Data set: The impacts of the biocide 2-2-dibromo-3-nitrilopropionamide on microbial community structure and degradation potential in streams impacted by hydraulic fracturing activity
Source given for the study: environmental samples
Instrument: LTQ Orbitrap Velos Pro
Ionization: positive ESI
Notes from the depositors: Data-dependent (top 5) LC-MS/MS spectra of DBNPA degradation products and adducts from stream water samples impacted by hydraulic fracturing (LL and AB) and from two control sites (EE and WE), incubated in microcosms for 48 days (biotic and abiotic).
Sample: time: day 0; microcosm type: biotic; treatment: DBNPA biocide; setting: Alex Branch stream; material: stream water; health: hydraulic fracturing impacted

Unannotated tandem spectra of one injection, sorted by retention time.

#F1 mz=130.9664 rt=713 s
112.9559 100
130.9665 54
120.0236 52

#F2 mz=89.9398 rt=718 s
77.9987 100
87.0040 49
82.9965 39
68.9934 13
88.0042 5

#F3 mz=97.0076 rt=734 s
78.9970 100
97.0076 12

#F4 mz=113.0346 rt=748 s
95.0491 100
72.9370 26
105.9348 24
95.0860 20
107.0966 17
75.9826 13
95.9434 13

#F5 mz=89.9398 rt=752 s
77.9987 100
87.0040 59
82.9964 52
68.9932 8

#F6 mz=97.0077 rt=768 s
78.9970 100
97.0076 13
80.0494 5

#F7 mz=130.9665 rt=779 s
112.9559 100
130.9665 57
120.0236 43

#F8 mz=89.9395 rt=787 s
77.9987 100
87.0040 67
82.9965 61
68.9933 17
67.9119 6
63.0057 5
56.9353 5
72.9348 4

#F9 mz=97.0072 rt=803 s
78.9970 100
97.0076 12

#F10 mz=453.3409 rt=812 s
436.3366 100
120.0237 15
435.3333 13
209.1650 9
337.2320 5
336.2281 5

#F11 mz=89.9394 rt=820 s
77.9987 100
87.0039 58
82.9965 47
68.9933 9
88.0042 6
78.9987 6

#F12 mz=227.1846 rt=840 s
209.1649 100
100.1121 11

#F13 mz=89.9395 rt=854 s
77.9987 100
87.0040 60
82.9965 47
68.9934 8
80.9713 5
75.8756 5
77.8745 5
62.9706 5
72.0609 5
50.9828 5
67.9519 5
64.0803 4
51.0590 4

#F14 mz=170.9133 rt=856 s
170.9140 100
150.0563 69
159.0615 47
131.9743 40
120.0236 33
155.0540 21
141.0509 17
152.9034 14
162.0663 3
100.1121 3
149.0605 3
113.9635 3

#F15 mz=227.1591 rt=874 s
209.1650 100
100.1121 11

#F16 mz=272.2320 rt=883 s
254.8474 100
191.9478 81
189.9500 79
255.1703 60
120.0236 39
190.9400 9
253.8969 8
248.8915 6
111.0314 6
190.9533 4
229.1372 4

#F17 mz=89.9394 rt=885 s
77.9986 100
87.0039 75
82.9964 59
68.9934 9
78.9983 6
65.0131 6
66.0618 5

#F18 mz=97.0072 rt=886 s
78.9970 100
97.0076 13

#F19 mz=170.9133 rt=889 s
170.9140 100
150.0563 46
131.9743 30
159.0615 30
120.0236 24
152.9034 15
155.0540 13
141.0510 11
113.9636 3
100.1120 2

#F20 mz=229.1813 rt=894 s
211.1716 100
120.0236 84
210.9454 35
209.1650 33
101.1156 5

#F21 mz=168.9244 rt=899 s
168.9250 100
125.9736 78
120.0236 71
150.9146 9
151.0754 8
158.9637 7
139.9530 7
127.0391 6
136.0631 6
150.0561 6
149.0585 5
123.0806 5
157.0455 4
140.9526 3

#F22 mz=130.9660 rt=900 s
112.9559 100
130.9665 57
120.0236 45

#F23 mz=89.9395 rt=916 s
77.9987 100
87.0039 49
82.9964 45
88.0042 11
68.9933 7
50.0372 4
56.8933 4

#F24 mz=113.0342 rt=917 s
95.0492 100
95.0857 40
72.9370 25
74.0068 16
95.1118 15
61.9339 15

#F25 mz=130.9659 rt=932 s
112.9559 100
130.9665 60
120.0237 24

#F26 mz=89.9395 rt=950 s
77.9987 100
87.0040 59
82.9965 55
78.9988 8
88.0045 6
81.9823 4

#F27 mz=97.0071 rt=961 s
78.9970 100
97.0076 15

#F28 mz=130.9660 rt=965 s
112.9559 100
130.9666 55
120.0237 38

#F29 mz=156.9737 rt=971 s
138.9637 100
156.9743 96
120.0236 83
94.9655 18
112.9762 5
138.0341 4

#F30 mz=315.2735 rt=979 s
120.0236 100
227.1754 40
270.8388 15
297.1389 15
252.8282 15
271.0633 12
241.0034 11
